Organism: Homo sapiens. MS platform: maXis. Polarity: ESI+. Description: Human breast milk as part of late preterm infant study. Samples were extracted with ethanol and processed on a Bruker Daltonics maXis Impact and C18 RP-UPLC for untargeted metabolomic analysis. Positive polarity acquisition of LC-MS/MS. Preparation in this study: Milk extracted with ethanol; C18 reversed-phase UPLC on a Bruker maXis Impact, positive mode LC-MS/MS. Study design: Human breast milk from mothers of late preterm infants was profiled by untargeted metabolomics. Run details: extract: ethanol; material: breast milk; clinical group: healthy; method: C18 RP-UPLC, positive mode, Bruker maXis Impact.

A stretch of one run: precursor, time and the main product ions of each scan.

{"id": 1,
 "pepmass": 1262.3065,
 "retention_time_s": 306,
 "ms2": {"226.1176": 5375,"268.1310": 2507,"286.1407": 2798,"327.1653": 1918,"381.2112": 2392,"399.2229": 2556,"436.2545": 4057,"469.2782": 2416,"511.2858": 2646,"624.3723": 2066,"687.3829": 9999,"687.8850": 7211,"688.3873": 3598,"1059.6201": 1836}}

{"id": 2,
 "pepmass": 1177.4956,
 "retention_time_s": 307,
 "ms2": {"183.1483": 2307,"198.1239": 1894,"211.1426": 1576,"226.1184": 9999,"323.1715": 2768,"327.1684": 1614,"341.1814": 7821,"342.1826": 1485,"436.2558": 3244,"440.2474": 1756,"511.2848": 1649,"598.3021": 1393,"905.4927": 1683,"1059.6167": 2300}}

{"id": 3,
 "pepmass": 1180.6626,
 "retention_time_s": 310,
 "ms2": {"183.1479": 3576,"211.1426": 3134,"226.1176": 9999,"323.1718": 3144,"341.1809": 5829,"360.1948": 2236,"399.2224": 1730,"436.2558": 3213,"511.2864": 2413,"598.2977": 1759,"624.3712": 2309,"905.4897": 1931,"1059.6305": 1744,"1060.6152": 1838}}

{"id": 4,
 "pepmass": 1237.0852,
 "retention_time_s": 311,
 "ms2": {"226.1180": 9066,"268.1290": 1661,"286.1397": 1625,"323.1707": 1850,"341.1816": 9999,"342.1838": 1708,"381.2133": 2021,"399.2241": 2058,"436.2560": 2759,"511.2890": 1703,"624.3728": 1283,"905.4897": 1498,"1059.6224": 1621,"1060.6207": 1401}}

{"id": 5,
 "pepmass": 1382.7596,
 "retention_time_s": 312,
 "ms2": {"226.1164": 4533,"268.1646": 6044,"367.2343": 5268,"410.2399": 7197,"453.2460": 4209,"465.2144": 4375,"473.2367": 3901,"566.3318": 4802,"578.2958": 5673,"584.3068": 4316,"682.3702": 4128,"736.3660": 4343,"1363.7357": 9999,"1364.7336": 7441}}

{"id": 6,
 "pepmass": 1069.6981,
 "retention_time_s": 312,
 "ms2": {"183.1490": 4780,"211.1435": 4296,"226.1185": 9999,"323.1701": 3481,"327.1635": 2210,"354.1763": 2473,"436.2547": 3862,"511.2893": 2993,"598.3046": 2020,"624.3692": 3217,"640.3774": 3830,"640.8801": 3061,"697.3694": 2096,"1059.6199": 2822}}

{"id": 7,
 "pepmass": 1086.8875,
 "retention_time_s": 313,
 "ms2": {"183.1491": 6313,"211.1430": 4228,"226.1184": 9999,"268.1282": 6327,"286.1396": 6230,"323.1717": 4206,"354.1774": 3571,"381.2130": 6078,"399.2255": 5590,"436.2547": 5263,"511.2884": 3523,"572.3277": 3359,"598.3047": 2939,"624.3735": 4577}}

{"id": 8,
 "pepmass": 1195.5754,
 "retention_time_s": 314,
 "ms2": {"183.1489": 3574,"211.1443": 4567,"226.1187": 9999,"268.1293": 5707,"286.1380": 5981,"323.1715": 3571,"381.2146": 5864,"399.2234": 6225,"436.2552": 6669,"511.2856": 4087,"624.3708": 3764,"1059.6205": 3147,"1060.5945": 3859,"1143.6541": 3388}}

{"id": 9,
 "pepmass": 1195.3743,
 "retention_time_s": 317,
 "ms2": {"183.1490": 4865,"211.1443": 3537,"226.1178": 9999,"268.1290": 5336,"286.1402": 5903,"323.1697": 3567,"381.2135": 5532,"399.2229": 7592,"436.2542": 5790,"511.2881": 3413,"598.3008": 3322,"624.3716": 3127,"1060.6041": 4274,"1143.6543": 3208}}

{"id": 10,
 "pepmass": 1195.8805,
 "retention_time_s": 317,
 "ms2": {"183.1496": 4228,"211.1439": 3610,"226.1180": 9999,"268.1290": 6591,"286.1397": 7538,"323.1702": 4746,"381.2129": 5952,"399.2246": 7338,"436.2559": 7079,"511.2875": 4738,"598.3021": 4150,"624.3755": 3452,"1060.5962": 4553,"1143.6555": 3322}}

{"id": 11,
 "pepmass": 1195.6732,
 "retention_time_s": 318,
 "ms2": {"183.1492": 4724,"211.1433": 4111,"226.1183": 9999,"268.1289": 5478,"286.1388": 5620,"323.1701": 3527,"371.2289": 3034,"381.2120": 6000,"399.2260": 6108,"436.2566": 5771,"511.2913": 3816,"624.3728": 3198,"1060.5999": 3230,"1143.6523": 3069}}

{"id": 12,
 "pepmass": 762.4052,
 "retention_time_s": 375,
 "ms2": {"122.0592": 1049,"140.0690": 386,"152.0694": 2075,"188.0908": 735,"220.0357": 916,"276.0629": 1396,"438.2986": 906,"516.3085": 9999,"517.3113": 3293,"518.3135": 485,"546.3201": 1575,"547.3209": 379,"564.3297": 1092,"726.3812": 610}}
